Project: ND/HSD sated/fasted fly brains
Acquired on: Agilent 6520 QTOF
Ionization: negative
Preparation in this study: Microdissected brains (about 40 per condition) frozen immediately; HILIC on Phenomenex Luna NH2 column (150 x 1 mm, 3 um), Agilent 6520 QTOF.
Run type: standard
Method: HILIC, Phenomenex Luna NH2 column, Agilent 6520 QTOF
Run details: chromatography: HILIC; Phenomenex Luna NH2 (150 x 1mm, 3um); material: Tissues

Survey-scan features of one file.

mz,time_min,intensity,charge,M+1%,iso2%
259.921,18.77,1.3e3,-,-,-
415.875,18.77,1.3e3,-,-,-
455.834,18.77,1.2e3,-,-,-
416.876,18.77,1.1e3,-,-,-
596.797,18.77,9.8e2,-,-,-
516.801,18.77,8.9e2,-,-,-
734.769,18.77,7.7e2,-,-,-
171.136,18.77,7.4e2,-,-,-
458.830,18.78,1.8e3,-,-,-
656.793,18.78,1.6e3,-,-,-
580.818,18.78,1.4e3,-,-,-
520.845,18.78,1.1e3,-,-,-
416.873,18.78,9.9e2,-,-,-
143.108,18.78,8.8e2,-,-,-
186.973,18.78,8.3e2,-,-,-
275.878,18.78,6.3e2,-,-,-
519.849,18.80,1.4e3,-,-,-
439.875,18.80,1.0e3,-,-,-
380.907,18.80,1.0e3,-,-,-
371.868,18.80,1.0e3,-,-,-
560.807,18.80,8.9e2,-,-,-
270.884,18.80,7.7e2,-,-,-
177.041,18.80,7.4e2,-,-,-
655.797,18.80,7.0e2,-,-,-
502.834,18.80,6.4e2,-,-,-
364.893,18.82,8.7e2,-,-,-
365.989,18.82,8.5e2,-,-,-
477.082,18.82,6.4e2,-,-,-
257.928,18.83,1.2e3,-,-,-
173.078,18.83,1.1e3,-,-,-
272.886,18.85,9.9e2,-,-,-
663.089,18.85,8.8e2,-,-,-
198.958,18.87,1.7e3,-,-,-
316.967,18.87,1.4e3,-,-,-
728.152,18.87,1.1e3,1,31,-
211.034,18.87,9.1e2,-,-,-
540.058,18.87,9.0e2,-,-,-
132.940,18.87,8.1e2,-,-,-
98.954,18.87,7.7e2,-,-,-
118.026,18.88,1.2e3,-,-,-
